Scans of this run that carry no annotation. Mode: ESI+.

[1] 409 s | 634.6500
556.843 46
184.073 999
125.000 249
86.097 407
60.081 48
56.967 36

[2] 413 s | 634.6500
334.412 44
185.076 43
184.073 999
152.946 33
126.003 32
125.000 307
86.097 499
71.074 55
60.081 40
58.918 30

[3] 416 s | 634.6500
491.524 32
359.780 26
184.073 999
125.000 254
104.107 45
86.097 367
71.074 43
60.082 39

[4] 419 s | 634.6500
613.133 23
185.076 33
184.074 999
125.000 282
104.107 35
98.984 25
86.097 416
71.074 26
60.082 42
58.887 18

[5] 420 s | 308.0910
277.806 190
257.244 196
243.922 262
237.934 204
220.906 999
202.897 351
198.092 188
126.091 192
70.012 250
70.008 481

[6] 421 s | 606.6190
386.446 58
302.058 52
267.840 68
184.073 999
125.000 286
86.097 364

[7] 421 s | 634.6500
359.164 17
285.175 19
185.075 17
184.074 999
125.000 234
104.108 21
98.985 26
86.097 435
71.074 29
60.082 42

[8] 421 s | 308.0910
295.113 414
220.906 999
188.915 476
141.838 418
70.011 959
70.008 734
69.071 460
57.071 450

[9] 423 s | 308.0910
220.907 869
202.187 190
70.010 999
59.931 314
57.071 207

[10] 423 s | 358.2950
342.196 143
265.272 279
264.269 260
185.077 135
184.074 999
125.000 136
117.960 385
115.964 276
86.097 251
76.934 102

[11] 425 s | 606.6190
184.074 999
126.005 51
125.000 185
109.953 44
86.097 424
81.999 43

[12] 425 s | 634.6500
486.575 29
454.053 31
383.892 28
263.894 27
184.073 999
125.000 305
102.984 29
98.985 39
86.097 448
60.082 45

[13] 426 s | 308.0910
300.226 252
220.906 430
202.894 219
185.027 186
122.912 184
70.009 999
62.884 170

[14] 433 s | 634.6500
530.310 24
417.252 24
378.959 24
184.073 999
125.000 267
104.108 43
98.985 43
89.060 27
86.097 404
60.082 40

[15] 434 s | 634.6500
518.222 22
185.076 32
184.073 999
127.842 21
125.000 230
98.985 34
86.097 490
71.074 39
63.892 20
60.082 43

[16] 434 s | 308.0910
257.877 251
225.864 208
220.907 308
196.060 815
126.006 208
70.012 999

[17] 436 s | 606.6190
378.955 66
370.220 57
184.073 999
133.933 58
125.000 226
86.097 501

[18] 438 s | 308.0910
220.906 356
212.094 206
70.009 999

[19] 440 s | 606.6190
226.157 54
184.073 999
125.000 239
86.097 348
74.953 53

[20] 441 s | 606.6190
267.142 66
184.074 999
125.000 134
86.097 394

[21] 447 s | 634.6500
509.919 23
185.077 31
184.073 999
125.000 250
104.107 37
98.985 33
89.060 31
86.097 402
71.073 35
60.082 36

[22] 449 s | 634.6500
568.642 21
423.869 16
322.816 17
269.936 19
185.078 23
184.073 999
125.000 236
98.984 27
86.097 374
60.082 40

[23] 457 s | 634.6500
402.841 18
185.077 35
184.073 999
125.000 279
104.107 32
98.984 25
86.097 422
71.074 26
60.082 40
54.068 19

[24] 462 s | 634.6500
185.077 26
184.073 999
148.979 16
125.000 314
104.108 27
98.985 32
87.100 17
86.097 362
71.074 32
60.082 38

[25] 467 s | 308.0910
179.007 424
161.134 463
81.070 570
70.011 911
70.008 999
67.055 523
57.071 562
55.055 496

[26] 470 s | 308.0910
210.020 201
70.009 999
51.980 231

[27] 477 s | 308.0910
81.071 514
70.010 999
70.007 855

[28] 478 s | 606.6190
574.138 77
567.016 70
385.948 71
231.825 68
192.132 56
184.074 999
125.000 151
86.097 367

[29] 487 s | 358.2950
342.197 842
264.269 243
190.902 153
184.073 999
127.009 160
125.000 146
88.076 153

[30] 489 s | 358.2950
342.199 555
341.178 129
287.251 148
265.270 209
264.268 183
184.074 999
50.951 131

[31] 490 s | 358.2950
344.268 197
342.197 912
184.073 999
160.939 195
125.000 205
117.960 293
86.097 347

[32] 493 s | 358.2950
342.197 999
326.694 215
279.198 172
264.268 217
184.073 910
153.986 178
121.916 168
117.960 222
115.965 237
72.936 216

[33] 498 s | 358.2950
342.197 999
292.885 183
264.268 248
216.165 166
184.073 707
157.820 188
102.889 175
86.097 189
74.938 185

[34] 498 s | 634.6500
267.121 15
185.077 30
184.073 999
125.000 232
104.108 29
98.985 17
86.097 420
71.074 22
60.082 33

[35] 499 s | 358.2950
342.196 999
184.073 542
125.000 142
121.021 103
115.964 130
68.948 108

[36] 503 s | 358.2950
342.198 999
265.273 122
184.073 575

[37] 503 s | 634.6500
323.343 16
185.077 28
184.074 999
125.000 271
104.107 21
98.985 19
86.097 350
71.074 29
60.082 30
56.050 13

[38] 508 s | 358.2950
342.197 999
277.072 135
230.075 126
184.073 568

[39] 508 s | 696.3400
643.850 32
624.767 31
587.854 31
541.597 32
507.264 33
184.073 999
125.000 188
104.107 32
86.097 395
71.074 46

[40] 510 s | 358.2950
342.194 999
265.271 177
237.054 143
227.877 146
184.073 334
117.960 184
110.854 159
95.087 131
78.871 143

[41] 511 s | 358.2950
343.205 234
342.197 999
190.983 182
184.074 823
176.994 185
117.960 323
70.074 186

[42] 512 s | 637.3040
637.304 412
581.243 999
393.087 131
337.024 948
184.074 975
147.117 500
125.000 131
86.097 350
83.050 702
57.071 487

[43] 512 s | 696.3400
499.775 38
368.028 42
184.073 999
125.000 247
86.097 402
71.074 77
57.071 39

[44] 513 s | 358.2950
343.203 256
342.196 999
333.173 156
279.007 132
251.241 116
226.839 124
186.916 118
184.073 534

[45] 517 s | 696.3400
490.575 33
424.109 31
262.713 31
204.119 36
184.073 999
125.000 164
86.097 345
71.074 39
60.082 39
58.046 29

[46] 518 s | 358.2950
343.202 222
342.196 999
212.059 151
184.073 359
149.121 182
115.965 174
88.933 151

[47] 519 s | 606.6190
574.243 64
467.900 80
372.310 67
200.947 66
184.074 999
124.999 135
86.097 420

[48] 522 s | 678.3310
306.796 14
185.808 11
185.077 21
184.073 999
125.000 239
104.107 46
98.985 48
86.097 381
71.074 47
60.082 48

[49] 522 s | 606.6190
431.905 71
281.840 67
184.074 999
125.000 117
86.097 328

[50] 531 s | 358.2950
342.195 999
184.074 400
80.082 120
79.968 94

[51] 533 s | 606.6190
464.189 65
277.303 77
221.864 61
184.074 999
181.192 64
125.000 225
86.097 358

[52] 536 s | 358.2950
342.197 999
264.268 116
209.185 133
184.073 301
161.064 126
128.930 132
107.860 120
104.134 127
71.028 126
70.071 114

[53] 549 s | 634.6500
283.264 29
185.078 46
184.073 999
143.881 24
125.000 320
98.984 33
86.097 408
81.071 32
71.086 24
60.081 44

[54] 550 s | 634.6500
602.896 28
185.078 28
184.073 999
125.000 213
98.985 34
86.097 456
85.867 26
71.086 27
67.055 28
60.082 30

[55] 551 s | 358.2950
343.203 105
342.196 999
314.900 65
209.018 74
200.882 68
184.074 145
81.070 78

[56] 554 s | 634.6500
184.073 999
165.882 29
133.086 29
133.053 25
125.000 243
86.097 340
66.955 28
60.081 33
52.077 32

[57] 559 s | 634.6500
478.928 43
376.796 47
184.073 999
144.111 41
125.000 320
118.002 40
86.097 447
60.082 45
60.057 39

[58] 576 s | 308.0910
269.809 426
237.107 598
196.060 551
101.060 508
81.070 999
70.010 960
59.050 619

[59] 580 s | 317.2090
80.949 999
55.919 880

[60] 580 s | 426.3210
408.381 787
184.133 999
184.073 654
154.131 433
121.102 441
86.097 562
78.061 440
59.050 414
57.071 746

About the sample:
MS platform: Q Exactive
Run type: blank
Method: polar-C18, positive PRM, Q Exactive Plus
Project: Massive UTEP BB Pos PRM 04192019
MassIVE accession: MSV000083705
